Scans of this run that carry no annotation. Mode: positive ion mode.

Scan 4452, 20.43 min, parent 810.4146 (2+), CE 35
{"mz": [666.084, 680.054, 722.891, 736.032, 736.635, 737.586, 788.104, 1164.454, 1165.514, 1221.523], "rel_int": [15, 57, 10, 12, 100, 14, 19, 20, 13, 10]}

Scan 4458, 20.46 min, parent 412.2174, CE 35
{"mz": [162.937, 215.123, 216.955, 233.073, 241.125, 245.148, 258.839, 262.978, 276.918, 294.845], "rel_int": [9, 6, 7, 16, 6, 6, 43, 45, 13, 100]}

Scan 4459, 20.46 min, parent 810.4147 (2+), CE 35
{"mz": [665.997, 680.001, 722.521, 736.283, 736.920, 788.058, 793.224, 1065.389, 1164.502, 1221.513], "rel_int": [19, 62, 18, 100, 29, 19, 9, 15, 32, 15]}

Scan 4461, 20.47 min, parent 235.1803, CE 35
{"mz": [86.035, 87.087], "rel_int": [100, 5]}

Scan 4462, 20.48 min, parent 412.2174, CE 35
{"mz": [163.006, 215.174, 216.933, 233.171, 241.068, 245.129, 258.901, 263.026, 277.100, 294.878], "rel_int": [10, 7, 7, 14, 7, 6, 43, 51, 11, 100]}

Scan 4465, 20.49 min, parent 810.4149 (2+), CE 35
{"mz": [665.808, 679.776, 680.417, 722.494, 736.458, 787.907, 793.042, 1065.414, 1164.527, 1221.530], "rel_int": [12, 44, 14, 15, 100, 15, 9, 9, 24, 11]}

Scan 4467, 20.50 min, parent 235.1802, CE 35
{"mz": [86.042, 87.055], "rel_int": [100, 6]}

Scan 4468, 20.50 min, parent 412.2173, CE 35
{"mz": [162.935, 215.187, 217.071, 233.131, 245.113, 258.887, 262.991, 276.961, 294.335, 294.988], "rel_int": [10, 9, 7, 17, 9, 45, 53, 12, 14, 100]}

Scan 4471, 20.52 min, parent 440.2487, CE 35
{"mz": [163.098, 240.856, 259.138, 263.146, 276.981, 295.043, 317.099, 319.189, 394.390, 422.211], "rel_int": [25, 25, 68, 61, 45, 100, 47, 36, 58, 30]}

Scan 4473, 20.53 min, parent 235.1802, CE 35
{"mz": [86.013, 87.076], "rel_int": [100, 6]}

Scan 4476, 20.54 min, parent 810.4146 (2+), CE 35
{"mz": [666.030, 679.373, 680.000, 722.342, 736.409, 788.066, 792.911, 1065.408, 1164.487, 1221.516], "rel_int": [14, 7, 49, 12, 100, 16, 6, 11, 26, 11]}

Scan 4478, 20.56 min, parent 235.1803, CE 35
{"mz": [86.061, 87.121], "rel_int": [100, 5]}

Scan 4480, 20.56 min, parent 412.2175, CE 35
{"mz": [163.028, 215.108, 216.874, 233.056, 241.124, 245.127, 258.894, 263.080, 276.999, 294.920], "rel_int": [9, 7, 8, 14, 5, 7, 42, 43, 12, 100]}

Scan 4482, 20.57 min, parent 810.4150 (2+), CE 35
{"mz": [666.018, 679.780, 680.430, 722.346, 736.454, 787.995, 1065.465, 1164.476, 1165.565, 1221.492], "rel_int": [15, 44, 13, 12, 100, 19, 9, 25, 7, 11]}

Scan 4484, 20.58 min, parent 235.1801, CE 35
{"mz": [86.057, 87.057], "rel_int": [100, 6]}

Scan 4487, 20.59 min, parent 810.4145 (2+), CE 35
{"mz": [666.485, 679.811, 680.555, 722.576, 736.589, 737.525, 788.103, 1164.494, 1165.530, 1221.532], "rel_int": [9, 37, 24, 11, 100, 12, 18, 19, 11, 8]}

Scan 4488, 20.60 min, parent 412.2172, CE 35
{"mz": [163.091, 233.227, 240.993, 245.112, 258.933, 262.993, 276.800, 294.933, 344.004, 394.792], "rel_int": [12, 14, 9, 9, 45, 55, 18, 100, 11, 9]}

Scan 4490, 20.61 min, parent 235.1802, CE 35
{"mz": [86.062, 87.027], "rel_int": [100, 5]}

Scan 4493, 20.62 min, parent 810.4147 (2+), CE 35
{"mz": [666.135, 679.797, 680.514, 722.728, 736.396, 737.045, 788.119, 1164.531, 1165.479, 1221.539], "rel_int": [21, 55, 52, 25, 100, 85, 34, 26, 23, 17]}

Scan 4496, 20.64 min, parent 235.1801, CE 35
{"mz": [86.058, 87.058], "rel_int": [100, 5]}

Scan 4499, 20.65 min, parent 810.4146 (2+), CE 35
{"mz": [666.072, 679.793, 680.495, 722.628, 736.572, 737.519, 788.064, 1164.521, 1165.530, 1221.609], "rel_int": [15, 32, 32, 12, 100, 11, 16, 19, 10, 8]}

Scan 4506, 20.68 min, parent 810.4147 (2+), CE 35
{"mz": [665.974, 679.814, 680.477, 722.514, 736.419, 787.953, 793.226, 1065.435, 1164.474, 1221.481], "rel_int": [16, 45, 9, 15, 100, 19, 8, 10, 25, 10]}

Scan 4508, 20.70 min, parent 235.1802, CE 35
{"mz": [86.045, 87.148], "rel_int": [100, 5]}

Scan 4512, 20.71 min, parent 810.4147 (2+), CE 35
{"mz": [666.026, 679.803, 680.415, 722.380, 736.345, 736.958, 787.865, 1065.449, 1164.474, 1221.451], "rel_int": [16, 52, 14, 14, 100, 19, 21, 11, 30, 13]}

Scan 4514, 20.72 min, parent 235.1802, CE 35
{"mz": [86.029, 87.099], "rel_int": [100, 6]}

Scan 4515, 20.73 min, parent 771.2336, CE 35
{"mz": [302.091, 317.151, 463.000, 478.454, 479.128, 624.342, 624.943], "rel_int": [2, 100, 6, 3, 12, 8, 22]}

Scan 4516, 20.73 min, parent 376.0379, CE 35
{"mz": [307.949, 309.040], "rel_int": [100, 5]}

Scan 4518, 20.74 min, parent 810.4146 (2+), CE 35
{"mz": [666.053, 679.915, 722.406, 736.513, 788.064, 801.773, 1065.430, 1164.531, 1165.489, 1221.577], "rel_int": [19, 59, 12, 100, 22, 7, 9, 27, 9, 13]}

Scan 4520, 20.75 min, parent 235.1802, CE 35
{"mz": [86.042, 87.058], "rel_int": [100, 5]}

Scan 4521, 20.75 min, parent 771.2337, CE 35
{"mz": [302.118, 317.167, 462.996, 478.980, 624.365, 625.010], "rel_int": [2, 100, 6, 13, 8, 23]}

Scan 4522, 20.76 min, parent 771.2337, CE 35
{"mz": [302.104, 317.156, 318.182, 463.049, 478.863, 624.276, 624.893, 625.993], "rel_int": [2, 100, 7, 6, 17, 8, 27, 3]}

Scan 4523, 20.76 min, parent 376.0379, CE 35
{"mz": [307.972, 309.012], "rel_int": [100, 3]}

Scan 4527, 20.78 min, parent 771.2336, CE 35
{"mz": [302.222, 317.075, 463.015, 478.868, 624.137, 624.806], "rel_int": [3, 100, 6, 13, 4, 27]}

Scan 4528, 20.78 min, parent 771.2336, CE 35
{"mz": [302.168, 317.115, 318.069, 463.044, 478.915, 624.281, 624.928], "rel_int": [2, 100, 6, 7, 16, 7, 29]}

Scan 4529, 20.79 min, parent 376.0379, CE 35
{"mz": [307.965, 309.083], "rel_int": [100, 7]}

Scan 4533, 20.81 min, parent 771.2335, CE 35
{"mz": [302.078, 317.140, 463.022, 478.819, 624.022, 624.827], "rel_int": [3, 100, 6, 14, 2, 27]}

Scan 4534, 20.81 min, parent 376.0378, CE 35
{"mz": [307.955, 309.010], "rel_int": [100, 5]}

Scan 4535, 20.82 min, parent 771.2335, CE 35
{"mz": [302.123, 317.109, 318.158, 463.012, 478.367, 478.974, 624.201, 624.894, 626.044], "rel_int": [2, 100, 6, 7, 3, 11, 4, 31, 3]}

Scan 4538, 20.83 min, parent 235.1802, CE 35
{"mz": [86.039, 87.042], "rel_int": [100, 6]}

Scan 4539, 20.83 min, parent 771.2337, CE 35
{"mz": [302.195, 317.130, 463.002, 478.845, 624.138, 624.878], "rel_int": [2, 100, 6, 16, 3, 26]}

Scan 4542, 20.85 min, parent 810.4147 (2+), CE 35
{"mz": [666.015, 679.971, 722.544, 736.324, 736.961, 787.781, 793.113, 1065.411, 1164.439, 1221.526], "rel_int": [18, 68, 17, 100, 22, 17, 10, 14, 33, 14]}

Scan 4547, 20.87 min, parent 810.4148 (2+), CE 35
{"mz": [679.836, 680.440, 722.622, 736.356, 737.098, 787.762, 788.651, 1164.537, 1165.546, 1221.556], "rel_int": [59, 33, 23, 100, 94, 16, 17, 34, 17, 15]}

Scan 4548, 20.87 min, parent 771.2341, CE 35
{"mz": [453.231, 479.275, 600.182, 632.216, 695.366, 721.195, 735.463, 738.482, 739.263, 753.408], "rel_int": [23, 17, 14, 43, 20, 14, 16, 32, 100, 16]}

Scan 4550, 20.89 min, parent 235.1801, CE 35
{"mz": [86.042, 87.054], "rel_int": [100, 6]}

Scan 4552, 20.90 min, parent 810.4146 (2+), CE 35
{"mz": [679.845, 680.582, 722.387, 723.052, 736.333, 737.100, 788.085, 1065.440, 1164.511, 1165.522], "rel_int": [52, 39, 13, 11, 100, 77, 22, 12, 30, 15]}

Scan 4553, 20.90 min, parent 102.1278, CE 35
{"mz": [56.010, 57.080, 58.085, 60.082, 74.036, 85.106], "rel_int": [6, 11, 4, 58, 100, 20]}

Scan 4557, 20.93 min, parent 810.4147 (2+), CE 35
{"mz": [666.114, 680.004, 681.026, 736.344, 737.008, 788.014, 793.146, 1164.511, 1165.580, 1221.537], "rel_int": [21, 83, 15, 100, 77, 20, 13, 30, 16, 14]}

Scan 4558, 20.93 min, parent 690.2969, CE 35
{"mz": [221.105, 303.256, 357.138, 375.089, 392.847, 456.797, 492.556, 510.117, 510.782, 672.687], "rel_int": [22, 32, 38, 90, 100, 17, 22, 23, 48, 13]}

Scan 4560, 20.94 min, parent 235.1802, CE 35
{"mz": [86.024, 87.133], "rel_int": [100, 6]}

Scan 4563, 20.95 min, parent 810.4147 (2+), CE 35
{"mz": [665.797, 679.974, 680.975, 722.634, 736.326, 737.039, 787.804, 1065.461, 1164.435, 1165.507], "rel_int": [13, 85, 14, 25, 100, 83, 18, 13, 28, 19]}

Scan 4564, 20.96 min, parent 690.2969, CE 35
{"mz": [221.101, 303.180, 357.100, 374.994, 392.449, 393.053, 456.776, 492.028, 510.522, 511.137], "rel_int": [49, 51, 28, 100, 21, 84, 17, 16, 41, 21]}

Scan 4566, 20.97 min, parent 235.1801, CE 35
{"mz": [86.050, 87.059], "rel_int": [100, 6]}

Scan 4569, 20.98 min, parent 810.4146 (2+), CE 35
{"mz": [666.096, 680.024, 736.574, 737.535, 788.077, 793.656, 1065.482, 1164.507, 1165.591, 1221.515], "rel_int": [13, 55, 100, 13, 15, 8, 10, 20, 10, 9]}

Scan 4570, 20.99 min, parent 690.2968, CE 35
{"mz": [221.080, 257.216, 285.201, 303.212, 311.240, 357.167, 375.124, 393.083, 492.950, 510.568], "rel_int": [76, 14, 46, 100, 11, 21, 67, 79, 12, 51]}

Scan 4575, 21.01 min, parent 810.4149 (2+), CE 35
{"mz": [665.997, 680.026, 722.593, 736.358, 737.069, 787.799, 788.623, 1164.521, 1165.459, 1221.512], "rel_int": [24, 88, 22, 100, 78, 15, 15, 32, 20, 15]}

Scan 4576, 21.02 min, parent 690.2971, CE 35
{"mz": [221.140, 257.278, 285.156, 303.090, 357.182, 375.068, 392.849, 562.199, 671.988, 672.732], "rel_int": [76, 12, 44, 100, 23, 60, 52, 11, 16, 12]}

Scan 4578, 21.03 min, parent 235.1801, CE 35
{"mz": [86.035, 87.116], "rel_int": [100, 5]}

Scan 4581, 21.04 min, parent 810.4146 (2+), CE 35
{"mz": [665.916, 666.549, 679.759, 680.540, 722.556, 736.565, 737.566, 787.869, 1164.477, 1165.477], "rel_int": [8, 10, 35, 29, 16, 100, 14, 11, 20, 11]}

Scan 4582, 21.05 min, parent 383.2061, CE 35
{"mz": [311.145, 329.071, 337.129, 347.046, 365.035], "rel_int": [5, 7, 4, 25, 100]}

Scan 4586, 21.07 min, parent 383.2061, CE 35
{"mz": [311.134, 313.978, 329.094, 337.200, 347.099, 365.059], "rel_int": [4, 4, 7, 4, 29, 100]}

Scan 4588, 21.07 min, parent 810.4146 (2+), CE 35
{"mz": [665.798, 679.948, 722.638, 736.473, 787.874, 801.676, 1065.475, 1164.443, 1165.519, 1221.493], "rel_int": [9, 53, 13, 100, 12, 7, 12, 23, 7, 11]}

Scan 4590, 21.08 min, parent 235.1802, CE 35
{"mz": [86.036, 87.137], "rel_int": [100, 5]}

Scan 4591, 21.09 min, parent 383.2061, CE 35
{"mz": [311.174, 313.987, 329.208, 337.216, 347.104, 365.059], "rel_int": [4, 2, 7, 3, 26, 100]}

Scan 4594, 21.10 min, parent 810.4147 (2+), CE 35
{"mz": [666.053, 679.781, 680.400, 722.311, 735.794, 736.503, 787.976, 1065.416, 1164.523, 1221.537], "rel_int": [18, 46, 13, 13, 7, 100, 18, 12, 26, 12]}

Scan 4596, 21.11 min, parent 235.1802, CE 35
{"mz": [86.011, 87.088], "rel_int": [100, 5]}

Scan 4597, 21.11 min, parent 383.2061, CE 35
{"mz": [311.086, 329.031, 337.169, 347.081, 365.079], "rel_int": [5, 7, 3, 27, 100]}

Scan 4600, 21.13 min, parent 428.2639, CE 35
{"mz": [329.051, 347.126, 365.117, 383.011], "rel_int": [3, 10, 38, 100]}

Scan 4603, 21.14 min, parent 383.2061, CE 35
{"mz": [311.086, 313.952, 329.264, 337.157, 347.055, 365.101], "rel_int": [4, 3, 6, 4, 27, 100]}

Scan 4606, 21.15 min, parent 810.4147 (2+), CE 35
{"mz": [665.981, 679.775, 680.388, 722.529, 736.475, 788.017, 1065.419, 1164.469, 1165.597, 1221.474], "rel_int": [16, 40, 12, 14, 100, 18, 11, 23, 8, 12]}

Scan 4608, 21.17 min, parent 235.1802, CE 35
{"mz": [86.075, 87.128], "rel_int": [100, 6]}

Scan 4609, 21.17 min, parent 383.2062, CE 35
{"mz": [311.134, 313.991, 329.019, 337.208, 347.088, 365.104], "rel_int": [4, 6, 8, 4, 28, 100]}

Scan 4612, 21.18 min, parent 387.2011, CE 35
{"mz": [133.136, 139.083, 171.209, 189.208, 207.195, 225.031], "rel_int": [2, 6, 3, 8, 22, 100]}

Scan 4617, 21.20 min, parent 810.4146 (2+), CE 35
{"mz": [666.112, 680.201, 722.661, 736.567, 737.496, 788.142, 1065.470, 1164.474, 1165.505, 1222.569], "rel_int": [13, 51, 15, 100, 14, 15, 8, 18, 11, 8]}

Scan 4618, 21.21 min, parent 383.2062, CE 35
{"mz": [311.108, 314.993, 319.199, 329.262, 337.132, 338.132, 347.052, 365.083], "rel_int": [4, 5, 2, 7, 5, 3, 26, 100]}

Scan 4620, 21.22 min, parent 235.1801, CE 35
{"mz": [86.065, 87.038], "rel_int": [100, 5]}

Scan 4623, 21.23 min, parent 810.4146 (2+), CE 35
{"mz": [666.180, 679.845, 680.535, 722.628, 736.554, 737.447, 787.869, 788.588, 1164.479, 1165.542], "rel_int": [16, 34, 28, 16, 100, 15, 11, 10, 19, 12]}

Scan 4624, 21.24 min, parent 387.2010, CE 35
{"mz": [133.113, 161.085, 189.164, 207.139, 225.084, 340.905, 369.052], "rel_int": [3, 2, 8, 24, 100, 3, 3]}

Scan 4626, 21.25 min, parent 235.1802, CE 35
{"mz": [86.046, 87.158], "rel_int": [100, 5]}

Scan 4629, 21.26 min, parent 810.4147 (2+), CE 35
{"mz": [665.820, 680.021, 722.990, 736.265, 737.045, 788.092, 1065.459, 1164.530, 1165.627, 1221.565], "rel_int": [18, 97, 14, 90, 100, 25, 14, 29, 21, 16]}

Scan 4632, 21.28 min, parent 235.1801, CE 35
{"mz": [86.075, 87.065], "rel_int": [100, 5]}

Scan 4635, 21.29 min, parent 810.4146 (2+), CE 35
{"mz": [665.851, 679.798, 680.514, 722.634, 736.562, 737.553, 788.099, 1164.474, 1165.507, 1221.472], "rel_int": [10, 29, 30, 15, 100, 13, 18, 20, 12, 9]}

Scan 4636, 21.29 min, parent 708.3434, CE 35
{"mz": [440.123, 492.315, 646.896, 663.284, 672.319, 673.015, 676.086, 681.963, 689.759, 690.534], "rel_int": [21, 47, 18, 39, 25, 100, 29, 22, 18, 23]}

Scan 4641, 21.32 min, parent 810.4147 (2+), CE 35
{"mz": [666.071, 679.861, 680.543, 722.376, 736.569, 737.627, 788.617, 1065.370, 1164.496, 1165.600], "rel_int": [16, 39, 28, 9, 100, 15, 10, 10, 21, 13]}

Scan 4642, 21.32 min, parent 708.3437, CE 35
{"mz": [440.137, 610.447, 623.630, 663.294, 672.408, 673.023, 673.736, 675.484, 676.319, 690.022], "rel_int": [29, 50, 28, 100, 55, 69, 39, 43, 25, 55]}

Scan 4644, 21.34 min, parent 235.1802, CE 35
{"mz": [86.013, 87.108], "rel_int": [100, 5]}

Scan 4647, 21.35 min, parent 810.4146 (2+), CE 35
{"mz": [666.036, 679.983, 680.986, 722.655, 736.379, 737.052, 788.100, 1164.466, 1165.502, 1221.508], "rel_int": [25, 92, 18, 24, 100, 85, 25, 32, 21, 14]}

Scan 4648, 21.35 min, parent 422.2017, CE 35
{"mz": [161.081, 165.110, 207.061, 225.115, 242.930, 403.297, 404.486], "rel_int": [3, 4, 19, 43, 100, 4, 32]}

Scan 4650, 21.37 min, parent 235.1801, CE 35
{"mz": [86.042, 87.024], "rel_int": [100, 5]}

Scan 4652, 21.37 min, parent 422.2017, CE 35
{"mz": [165.091, 207.060, 224.978, 237.073, 242.249, 242.902, 404.181, 404.844], "rel_int": [2, 13, 37, 3, 21, 100, 7, 3]}

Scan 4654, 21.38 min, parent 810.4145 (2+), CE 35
{"mz": [665.857, 680.026, 722.512, 736.488, 788.039, 994.482, 1065.432, 1164.557, 1165.562, 1221.466], "rel_int": [12, 48, 12, 100, 15, 7, 10, 21, 8, 13]}

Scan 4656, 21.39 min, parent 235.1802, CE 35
{"mz": [86.012, 87.111], "rel_int": [100, 6]}

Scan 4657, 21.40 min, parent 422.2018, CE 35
{"mz": [165.137, 207.097, 224.983, 237.109, 242.272, 242.881, 404.267], "rel_int": [2, 14, 39, 3, 26, 100, 13]}

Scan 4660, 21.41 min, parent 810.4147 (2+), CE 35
{"mz": [666.009, 679.909, 722.568, 736.351, 736.966, 787.861, 793.117, 1065.388, 1164.462, 1221.449], "rel_int": [18, 67, 17, 100, 23, 16, 10, 13, 33, 14]}

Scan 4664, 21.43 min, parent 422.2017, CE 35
{"mz": [165.013, 207.093, 224.946, 237.142, 242.755, 403.323, 404.020, 404.669], "rel_int": [2, 10, 26, 4, 100, 2, 2, 8]}

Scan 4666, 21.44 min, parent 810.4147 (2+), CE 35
{"mz": [666.000, 679.975, 722.514, 736.309, 736.922, 787.824, 1065.461, 1164.478, 1165.491, 1221.617], "rel_int": [17, 73, 19, 100, 27, 17, 13, 29, 9, 14]}

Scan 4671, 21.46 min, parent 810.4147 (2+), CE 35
{"mz": [665.916, 679.846, 680.607, 722.400, 736.379, 737.010, 788.070, 1164.474, 1165.533, 1221.563], "rel_int": [14, 54, 40, 14, 100, 75, 29, 37, 19, 16]}

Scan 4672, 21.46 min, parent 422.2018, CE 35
{"mz": [161.167, 165.193, 206.893, 224.889, 237.038, 241.984, 242.931, 403.376, 404.068, 404.693], "rel_int": [2, 2, 20, 34, 3, 9, 100, 7, 8, 17]}

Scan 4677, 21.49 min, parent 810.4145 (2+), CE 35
{"mz": [666.108, 680.071, 722.456, 723.057, 736.350, 737.070, 787.983, 1065.489, 1164.548, 1165.597], "rel_int": [23, 87, 13, 15, 100, 78, 18, 14, 28, 18]}

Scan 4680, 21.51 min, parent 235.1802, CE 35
{"mz": [86.067, 87.058], "rel_int": [100, 5]}

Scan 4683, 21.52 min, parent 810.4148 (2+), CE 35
{"mz": [666.072, 679.908, 680.621, 736.273, 737.029, 787.825, 788.648, 1164.497, 1165.451, 1221.506], "rel_int": [24, 63, 36, 100, 88, 20, 15, 33, 18, 16]}

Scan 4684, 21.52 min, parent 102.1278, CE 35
{"mz": [56.030, 56.998, 60.065, 72.090, 74.054, 84.059, 85.116, 99.125], "rel_int": [5, 20, 45, 7, 100, 6, 16, 4]}

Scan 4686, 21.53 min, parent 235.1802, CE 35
{"mz": [86.045, 87.036], "rel_int": [100, 5]}

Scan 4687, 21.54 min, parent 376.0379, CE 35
{"mz": [307.997, 309.050], "rel_int": [100, 6]}

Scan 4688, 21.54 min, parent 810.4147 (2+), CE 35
{"mz": [665.927, 679.779, 680.504, 722.616, 736.575, 737.457, 787.815, 788.508, 1164.554, 1165.549], "rel_int": [10, 32, 33, 15, 100, 16, 9, 13, 23, 12]}

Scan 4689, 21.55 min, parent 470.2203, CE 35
{"mz": [165.036, 257.259, 267.204, 275.315, 285.160, 313.143, 331.201, 406.320, 434.222, 452.242], "rel_int": [9, 11, 7, 21, 18, 17, 28, 8, 11, 100]}

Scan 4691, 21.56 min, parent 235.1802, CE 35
{"mz": [86.040, 87.100], "rel_int": [100, 6]}

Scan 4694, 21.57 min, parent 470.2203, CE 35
{"mz": [164.919, 257.148, 275.226, 285.184, 313.150, 331.143, 434.170, 451.218, 452.231, 453.199], "rel_int": [10, 11, 23, 23, 19, 36, 12, 11, 100, 24]}

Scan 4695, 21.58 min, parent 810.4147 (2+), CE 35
{"mz": [665.993, 679.937, 722.519, 727.737, 736.490, 788.017, 1065.500, 1164.522, 1165.552, 1221.542], "rel_int": [16, 49, 14, 8, 100, 17, 9, 24, 6, 13]}

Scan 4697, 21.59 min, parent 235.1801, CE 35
{"mz": [86.025, 87.068], "rel_int": [100, 5]}

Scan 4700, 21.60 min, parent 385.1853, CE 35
{"mz": [137.160, 223.100], "rel_int": [3, 100]}

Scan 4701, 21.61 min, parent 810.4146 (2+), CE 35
{"mz": [666.024, 679.837, 680.483, 722.488, 736.431, 787.836, 1065.474, 1164.516, 1165.537, 1221.509], "rel_int": [16, 46, 10, 15, 100, 14, 10, 26, 6, 12]}

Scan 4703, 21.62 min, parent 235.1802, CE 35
{"mz": [86.027, 87.081], "rel_int": [100, 5]}

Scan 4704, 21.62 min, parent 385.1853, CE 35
{"mz": [137.097, 223.097], "rel_int": [3, 100]}

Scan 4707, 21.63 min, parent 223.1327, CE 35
{"mz": [121.086, 137.071, 139.067, 149.131, 159.170, 163.126, 175.047, 177.148, 187.113, 205.072], "rel_int": [10, 100, 4, 11, 7, 18, 4, 20, 8, 16]}

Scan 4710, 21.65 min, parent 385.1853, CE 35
{"mz": [137.156, 223.114], "rel_int": [3, 100]}

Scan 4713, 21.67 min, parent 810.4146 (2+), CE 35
{"mz": [665.995, 679.961, 722.585, 727.869, 736.491, 787.826, 793.137, 1065.425, 1164.454, 1221.547], "rel_int": [15, 58, 14, 6, 100, 14, 8, 10, 26, 12]}

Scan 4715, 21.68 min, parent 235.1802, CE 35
{"mz": [86.034, 87.159], "rel_int": [100, 6]}

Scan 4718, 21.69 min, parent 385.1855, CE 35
{"mz": [223.086, 367.134], "rel_int": [100, 2]}

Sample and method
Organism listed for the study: Cucurbita maxima
MS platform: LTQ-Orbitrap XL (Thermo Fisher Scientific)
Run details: tissue: fruit; treatment: raw; organism: Cucurbita maxima
Data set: LC-MS analysis of boiled squash
